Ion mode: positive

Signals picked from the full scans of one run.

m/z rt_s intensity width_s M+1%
133.975 226 5.1e1 50 -
178.987 226 4.8e1 3 -
140.952 227 8.9e1 102 -
114.960 228 4.7e1 5 -
263.539 228 8.1e1 2 -
297.080 228 4.1e1 8 -
484.143 228 4.0e1 3 -
264.538 228 3.9e1 3 -
308.109 229 1.5e2 3 18
526.085 229 5.3e1 3 -
294.095 229 4.6e1 3 -
281.054 229 4.0e1 7 -
304.006 229 6.9e1 2 -
142.991 230 3.8e1 5 -
182.960 230 5.4e1 2 -
382.095 231 1.1e2 3 -
452.029 231 9.9e1 4 47
540.989 231 5.7e1 5 -
877.193 231 5.3e1 3 -
431.112 232 1.3e2 5 19
269.059 232 1.2e2 2 -
398.113 232 9.0e1 2 -
336.010 232 8.7e1 3 -
219.057 232 8.4e1 3 -
381.111 232 6.8e1 4 -
415.112 232 6.8e1 4 -
478.208 232 6.2e1 2 -
239.065 232 6.1e1 3 -
176.070 232 3.4e1 3 -
114.965 232 3.7e1 3 -
185.072 233 5.0e1 4 -
322.018 233 7.3e1 3 -
207.066 234 1.1e2 3 -
186.957 234 5.9e1 4 -
509.086 234 4.1e1 5 -
142.988 234 4.1e1 4 -
223.061 235 4.0e1 8 -
341.137 236 7.4e1 2 -
208.143 236 8.3e1 4 -
440.112 237 1.2e2 3 44
425.157 237 8.9e1 3 -
236.989 237 7.6e1 3 -
149.096 237 5.3e1 2 -
163.113 237 4.4e1 3 -
135.118 237 3.7e1 2 -
189.127 237 7.7e1 3 -
491.126 237 4.4e1 3 -
354.116 237 3.7e1 2 -
139.988 239 7.1e1 56 -
182.961 239 6.1e1 20 -
178.991 239 4.9e1 14 -
114.961 240 5.7e1 13 -
140.995 242 9.4e1 17 -
149.932 242 6.1e1 21 -
114.959 242 5.2e1 10 -
186.969 242 1.1e2 7 -
140.953 242 1.0e2 15 -
138.979 243 1.2e2 86 -
757.213 243 4.5e1 3 -
116.959 243 3.7e1 4 -
297.084 243 3.5e1 5 -
142.992 244 4.5e1 19 -
140.951 245 7.7e1 17 -
169.040 246 9.9e1 3 18
319.115 246 7.2e1 2 -
170.038 246 5.2e1 3 -
376.078 246 4.2e1 3 -
225.149 246 3.7e1 4 -
389.032 246 3.6e1 3 -
334.069 246 7.6e1 3 -
339.082 246 7.1e1 3 -
175.029 246 5.6e1 3 -
200.093 246 5.5e1 3 -
112.015 246 4.8e1 5 -
156.988 247 5.9e1 3 -
663.139 248 1.0e2 4 -
231.975 248 1.4e2 4 -
424.013 248 1.0e2 3 -
382.018 248 8.3e1 3 -
711.046 248 3.6e1 2 -
161.022 248 3.5e1 4 -
325.053 249 8.1e1 3 -
326.061 249 7.7e1 4 -
164.020 249 7.1e1 3 -
609.109 249 3.9e1 4 -
303.134 250 7.3e1 2 -
140.992 251 8.4e1 6 -
297.085 251 4.1e1 2 -
235.046 251 6.4e1 4 -
236.284 252 8.2e1 2 -
434.108 252 4.5e1 3 -
377.050 253 1.2e2 4 -
418.054 253 1.2e2 3 -
413.076 253 8.9e1 4 -
483.062 253 8.5e1 2 -
376.044 253 8.1e1 4 -
314.051 253 7.3e1 3 -
755.130 253 6.8e1 3 -
109.029 253 5.4e1 3 -
290.089 253 4.9e1 3 -
176.972 253 4.1e1 4 -
304.981 253 1.1e2 5 -
361.087 253 9.9e1 3 -
479.102 253 9.3e1 3 -
190.026 253 9.1e1 3 16
322.990 253 9.0e1 5 -
417.066 253 8.1e1 3 -
262.972 253 7.9e1 3 -
210.540 253 6.4e1 5 -
191.024 253 4.3e1 5 -
249.062 253 4.2e1 3 -
242.032 253 4.1e1 3 -
351.089 253 4.1e1 4 -
372.048 253 3.9e1 4 -
176.967 253 3.5e1 5 -
449.106 255 3.6e1 3 -
182.964 256 4.8e1 8 -
133.975 256 5.0e1 37 -
443.292 257 1.5e2 3 28
142.990 257 4.2e1 13 -
297.083 257 3.5e1 19 -
149.023 257 3.5e1 30 -
186.968 258 1.2e2 5 -
741.222 259 6.9e1 3 -
207.138 259 4.6e1 4 -
742.243 259 3.5e1 4 -
184.985 260 1.5e2 38 -
130.967 260 5.7e1 15 -
147.938 261 6.7e1 3 -
140.952 261 8.9e1 16 -
147.935 261 8.1e1 7 -
182.961 262 6.7e1 6 -
219.103 262 3.6e1 3 -
149.025 263 3.7e1 9 -
135.969 264 3.6e1 4 -
128.952 264 5.8e1 39 -
382.838 264 4.1e1 11 -
233.091 265 1.5e2 3 -
223.105 265 1.1e2 3 -
815.331 265 3.4e1 2 -
333.089 265 6.5e1 3 -
399.015 266 3.8e1 2 -
225.146 269 1.4e2 3 -
489.126 269 8.0e1 3 -
741.221 269 5.8e1 3 -
443.121 269 5.2e1 2 -
165.128 269 4.4e1 3 -
189.126 270 8.0e1 4 -
130.966 270 4.5e1 7 -
182.962 270 6.3e1 25 -
297.078 271 3.6e1 5 -
119.960 272 3.5e1 12 -
381.103 272 9.9e1 3 -
342.211 272 8.6e1 3 -
163.132 272 8.5e1 3 -
191.053 272 4.8e1 3 -
571.082 273 1.0e2 3 -
363.137 273 9.6e1 3 -
681.101 273 8.4e1 3 -
528.056 273 6.9e1 3 -
717.150 273 5.4e1 2 -
632.077 273 3.8e1 4 -
676.118 273 1.2e2 4 -
297.083 274 3.8e1 4 -
142.989 274 5.3e1 10 -
520.193 276 4.4e1 4 -
503.189 276 7.7e1 3 45
219.100 278 1.4e2 4 17
360.153 278 6.5e1 3 -
219.098 278 1.2e2 4 -
625.137 278 5.4e1 3 -
130.967 278 4.0e1 12 -
147.933 279 6.0e1 8 -
783.311 279 1.3e2 3 52
603.213 279 3.7e1 4 -
397.159 280 3.8e1 12 -
413.039 280 6.1e1 3 -
322.990 280 5.3e1 3 -
145.954 281 1.0e2 13 -
140.953 281 9.8e1 22 -
147.936 281 6.9e1 9 -
178.990 281 5.2e1 31 -
142.992 281 4.2e1 11 -
305.970 283 6.4e1 4 -
344.989 283 4.3e1 3 -
373.127 284 4.8e1 6 -
207.139 285 7.8e1 4 -
489.134 285 6.8e1 4 -
565.067 285 5.0e1 3 -
189.130 285 4.5e1 3 -
563.068 285 1.1e2 4 -
325.100 285 5.8e1 6 -
337.105 286 3.6e1 5 -
138.979 287 1.1e2 16 -
140.995 287 8.9e1 5 -
405.066 287 7.3e1 4 -
231.051 288 3.7e1 3 -
759.160 289 9.9e1 3 -
745.141 289 8.9e1 3 -
1145.204 289 1.3e2 3 -
439.039 289 1.1e2 3 -
426.158 289 1.1e2 3 -
177.053 289 6.2e1 52 -
489.144 289 5.7e1 4 -
369.013 289 5.7e1 6 -
335.056 289 4.7e1 4 -
1085.219 289 4.5e1 4 -
431.112 290 1.6e2 2 -
465.052 290 1.5e2 4 -
748.099 290 1.5e2 4 -
621.073 290 1.4e2 4 39
789.125 290 1.2e2 4 -
715.027 290 1.2e2 3 -
766.100 290 9.5e1 2 73
477.033 290 9.3e1 6 28
1147.210 290 8.5e1 3 -
619.073 290 8.2e1 3 -
415.973 290 7.9e1 3 -
798.125 290 7.9e1 3 -
447.091 290 7.5e1 3 -
1474.168 290 6.8e1 4 -
177.055 290 6.3e1 9 -
467.048 290 5.9e1 3 -
347.094 290 5.4e1 3 -
1476.169 290 5.3e1 4 -
400.013 290 5.2e1 4 -
381.043 290 5.2e1 3 -
325.110 290 5.2e1 4 -
1107.157 290 5.1e1 3 -
321.025 290 5.1e1 2 -
755.094 290 4.8e1 7 -
1045.206 290 4.6e1 3 -
734.082 290 1.5e2 5 -
1074.163 290 1.4e2 3 -
633.103 290 1.3e2 3 -
398.018 290 1.3e2 4 -
392.044 290 1.2e2 5 -
1416.246 290 1.2e2 3 -
698.188 290 1.1e2 3 -
208.287 290 1.1e2 3 -
1061.142 290 1.1e2 3 63
605.057 290 8.7e1 4 -
415.014 290 8.1e1 4 -
696.152 290 7.7e1 3 -
547.139 290 7.5e1 4 -
1133.088 290 7.5e1 4 -
503.116 290 7.1e1 3 -
664.128 290 7.0e1 3 -
1201.087 290 6.8e1 5 -
147.044 290 6.3e1 4 -
1049.188 290 6.3e1 3 -
531.118 290 6.0e1 5 -
380.043 290 5.4e1 2 -
1089.166 290 5.4e1 3 -
412.007 290 5.2e1 6 -
711.137 290 5.2e1 2 -
862.012 290 4.9e1 3 -
442.028 290 4.8e1 8 -
634.120 290 4.6e1 3 -
1545.134 290 4.6e1 3 -
1043.216 290 4.5e1 4 -
1100.235 290 3.5e1 2 -
776.091 291 1.3e2 4 52
663.118 291 9.6e1 3 -
749.088 291 9.5e1 6 -
815.158 291 6.6e1 4 -
149.933 291 6.1e1 49 -
223.062 291 4.7e1 10 -
423.000 291 4.0e1 5 -
296.049 291 3.9e1 5 -
315.133 291 1.1e2 3 -
707.110 291 7.0e1 6 50
441.136 291 6.3e1 3 -
443.008 291 4.2e1 5 -
297.079 291 3.8e1 4 -
350.115 292 1.3e2 3 -
469.180 292 9.1e1 3 -
761.167 292 7.1e1 4 -
187.980 292 4.4e1 6 -
389.140 292 1.3e2 3 -
149.023 292 4.2e1 25 -
137.963 293 3.5e1 4 -
233.970 293 1.3e2 11 -
561.158 293 9.4e1 4 -
365.171 293 9.3e1 3 -
229.975 294 5.0e1 5 -
232.980 294 3.6e1 6 -
233.973 294 1.3e2 6 -
209.069 294 1.2e2 5 -
869.202 294 8.7e1 3 -
208.394 294 6.3e1 3 -
699.203 294 4.1e1 3 -
719.108 295 1.5e2 3 36
1133.090 295 1.3e2 3 -
933.178 295 1.0e2 2 -
1135.080 295 9.2e1 4 -
1132.083 295 7.3e1 3 -
859.976 295 6.8e1 2 -
390.001 295 6.7e1 3 -
1130.085 295 6.6e1 2 -
1137.076 295 5.7e1 4 -
467.969 295 4.8e1 5 -
600.056 295 4.6e1 2 -
1129.085 295 4.6e1 3 -
432.022 295 4.4e1 5 -
797.006 295 4.3e1 3 -
169.974 295 4.1e1 11 -
810.056 295 4.1e1 3 -
860.989 295 1.6e2 4 -
400.998 295 1.5e2 4 -
862.977 295 1.5e2 3 76
769.073 295 1.3e2 4 41
931.171 295 1.3e2 3 -
468.966 295 9.2e1 4 -
749.098 295 8.1e1 6 51
858.974 295 7.7e1 4 -
343.112 295 7.6e1 3 -
795.001 295 7.2e1 4 -
773.062 295 7.0e1 3 -
305.024 295 6.5e1 4 -
462.972 295 5.7e1 3 -
524.028 295 5.5e1 3 -
466.969 295 5.2e1 6 -
692.207 296 6.9e1 2 -
119.051 296 4.6e1 3 -
279.959 297 6.9e1 3 -
209.153 297 6.0e1 4 -
559.203 297 3.7e1 3 -
186.973 298 8.4e1 6 -
182.963 298 4.8e1 9 -
615.119 298 4.7e1 2 -
637.294 298 3.9e1 5 -
140.996 298 6.9e1 9 -
903.161 298 3.5e1 2 -
539.234 299 5.3e1 9 -
142.989 299 4.0e1 4 -
149.027 299 3.5e1 6 -
341.137 300 1.1e2 4 -
140.992 300 8.6e1 4 -
500.171 301 3.7e1 4 -
142.992 301 3.6e1 7 -
154.968 301 7.4e1 10 -
563.062 301 6.2e1 4 -
565.057 302 4.1e1 3 -
355.112 302 1.0e2 6 -
140.995 303 8.4e1 5 -
147.933 303 6.6e1 9 -
537.110 303 5.9e1 3 -
615.123 304 1.1e2 4 31
141.959 304 9.5e1 21 -
541.186 304 7.5e1 3 -
335.060 304 6.9e1 5 19
559.200 304 5.9e1 4 38
335.055 304 6.7e1 3 -
182.961 304 5.8e1 18 -
297.078 305 4.6e1 13 -
317.148 305 3.9e1 3 -
350.116 306 9.3e1 3 29
423.205 306 4.1e1 3 -
393.070 306 5.3e1 4 -
130.968 306 4.4e1 12 -
128.951 308 4.8e1 13 -
125.965 309 6.8e1 45 -
651.266 309 1.0e2 4 31
186.956 309 6.5e1 4 -
209.152 309 5.7e1 3 -
601.269 309 3.6e1 5 -
149.025 310 4.0e1 19 -
292.009 311 8.0e1 3 -
250.984 311 7.2e1 3 -
105.034 311 4.4e1 3 -
539.111 311 3.6e1 6 -
305.990 312 8.1e1 3 -
472.164 312 3.8e1 4 -
186.978 313 8.7e1 7 -
297.083 313 4.3e1 5 -
222.098 314 1.3e2 3 -
440.074 314 7.9e1 4 34
538.020 314 4.7e1 4 -
747.322 314 1.2e2 3 43
204.090 314 6.4e1 4 -
384.149 314 5.5e1 4 -
188.108 314 5.2e1 4 -
512.180 314 4.3e1 5 -
522.026 315 1.0e2 3 -
536.024 315 6.6e1 4 -
182.965 315 6.1e1 6 -
238.090 315 4.4e1 4 -
487.120 315 1.1e2 3 -
481.191 315 6.6e1 5 -
317.046 315 4.3e1 3 -
339.070 316 8.9e1 3 -
539.102 316 5.6e1 6 -
593.076 316 4.1e1 3 -
799.310 316 9.3e1 4 -
783.307 316 7.4e1 3 -
335.059 316 6.2e1 7 -
393.184 316 3.5e1 2 -
799.294 317 9.1e1 4 -
231.050 317 3.9e1 4 -
